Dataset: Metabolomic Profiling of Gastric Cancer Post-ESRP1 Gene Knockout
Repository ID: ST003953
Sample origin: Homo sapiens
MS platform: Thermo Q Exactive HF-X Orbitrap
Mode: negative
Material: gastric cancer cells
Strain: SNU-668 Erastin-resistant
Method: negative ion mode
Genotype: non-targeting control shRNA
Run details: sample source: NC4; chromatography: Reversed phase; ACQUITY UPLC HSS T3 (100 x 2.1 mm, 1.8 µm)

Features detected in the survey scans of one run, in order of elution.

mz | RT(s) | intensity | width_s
293.179 | 390 | 3.2e5 | 6
219.891 | 390 | 3.7e6 | 11
117.935 | 390 | 1.7e6 | 53
139.006 | 390 | 1.7e6 | 63
115.896 | 390 | 1.2e6 | 44
283.110 | 390 | 7.5e5 | 7
386.273 | 390 | 7.3e5 | 3
381.246 | 390 | 5.7e5 | 3
118.899 | 390 | 5.2e5 | 13
518.605 | 390 | 5.0e5 | 7
458.650 | 390 | 4.7e5 | 16
153.833 | 390 | 4.7e5 | 29
134.889 | 390 | 4.5e5 | 4
255.233 | 390 | 4.3e5 | 3
153.904 | 390 | 3.6e5 | 12
442.089 | 391 | 3.6e6 | 6
400.147 | 391 | 2.6e6 | 4
117.918 | 391 | 2.6e6 | 36
87.002 | 391 | 2.2e6 | 50
176.836 | 391 | 2.1e6 | 5
195.860 | 391 | 1.1e6 | 19
393.277 | 391 | 1.1e6 | 3
175.839 | 391 | 7.7e5 | 2
419.121 | 391 | 7.3e5 | 3
173.842 | 391 | 6.8e5 | 3
421.118 | 391 | 6.2e5 | 2
360.704 | 391 | 5.9e5 | 10
115.924 | 391 | 5.5e5 | 12
199.019 | 391 | 5.2e5 | 18
601.325 | 391 | 5.0e5 | 2
534.579 | 391 | 3.8e5 | 13
153.831 | 391 | 3.4e5 | 34
155.872 | 391 | 3.2e5 | 3
420.660 | 391 | 3.2e5 | 9
87.008 | 391 | 3.0e5 | 7
516.608 | 391 | 3.0e5 | 4
221.888 | 391 | 3.6e6 | 12
281.248 | 391 | 3.4e6 | 3
182.929 | 391 | 2.3e6 | 16
381.173 | 391 | 2.2e6 | 3
223.885 | 391 | 1.4e6 | 12
446.083 | 391 | 1.2e6 | 4
384.718 | 391 | 4.3e5 | 11
152.871 | 391 | 3.8e5 | 10
161.875 | 391 | 3.5e5 | 12
833.518 | 391 | 3.3e5 | 7
136.921 | 391 | 3.2e5 | 8
238.931 | 391 | 3.2e5 | 7
133.923 | 392 | 2.2e6 | 47
210.949 | 392 | 9.1e5 | 14
324.762 | 392 | 5.5e5 | 13
476.621 | 392 | 5.4e5 | 11
466.329 | 392 | 4.3e5 | 2
330.753 | 392 | 3.2e5 | 16
160.979 | 392 | 1.3e6 | 54
272.795 | 392 | 7.0e5 | 14
146.958 | 392 | 5.8e5 | 3
100.914 | 392 | 3.8e5 | 21
165.939 | 392 | 3.8e5 | 14
115.915 | 392 | 3.6e5 | 7
157.983 | 392 | 3.2e5 | 11
511.303 | 392 | 3.1e5 | 6
303.096 | 392 | 3.1e5 | 19
292.806 | 392 | 2.9e5 | 6
460.647 | 393 | 5.7e5 | 14
657.278 | 393 | 5.2e5 | 6
267.812 | 393 | 3.9e5 | 8
383.729 | 393 | 3.4e5 | 14
214.879 | 393 | 3.0e5 | 13
148.043 | 393 | 3.0e5 | 4
150.886 | 393 | 3.1e6 | 56
119.971 | 393 | 4.0e5 | 12
788.543 | 393 | 3.4e5 | 4
163.846 | 393 | 3.4e5 | 20
536.576 | 393 | 2.9e5 | 12
600.322 | 394 | 1.5e6 | 8
353.306 | 394 | 9.6e5 | 2
327.290 | 394 | 7.8e5 | 2
843.549 | 394 | 4.4e5 | 7
503.640 | 394 | 4.3e5 | 10
462.644 | 394 | 3.8e5 | 13
192.958 | 394 | 3.7e5 | 12
514.684 | 394 | 3.1e5 | 9
472.700 | 394 | 2.9e5 | 5
427.321 | 394 | 5.5e5 | 2
80.961 | 394 | 4.7e5 | 11
474.624 | 394 | 4.6e5 | 14
842.545 | 394 | 3.9e5 | 7
404.686 | 394 | 3.8e5 | 13
172.867 | 394 | 3.6e5 | 10
603.583 | 394 | 3.6e5 | 3
328.756 | 395 | 7.1e5 | 15
413.734 | 395 | 3.4e5 | 12
140.872 | 395 | 3.2e5 | 11
180.972 | 395 | 3.2e5 | 26
230.899 | 395 | 3.1e5 | 7
146.972 | 395 | 7.3e5 | 12
568.361 | 395 | 5.6e5 | 5
218.965 | 395 | 4.2e5 | 13
778.514 | 395 | 3.9e5 | 6
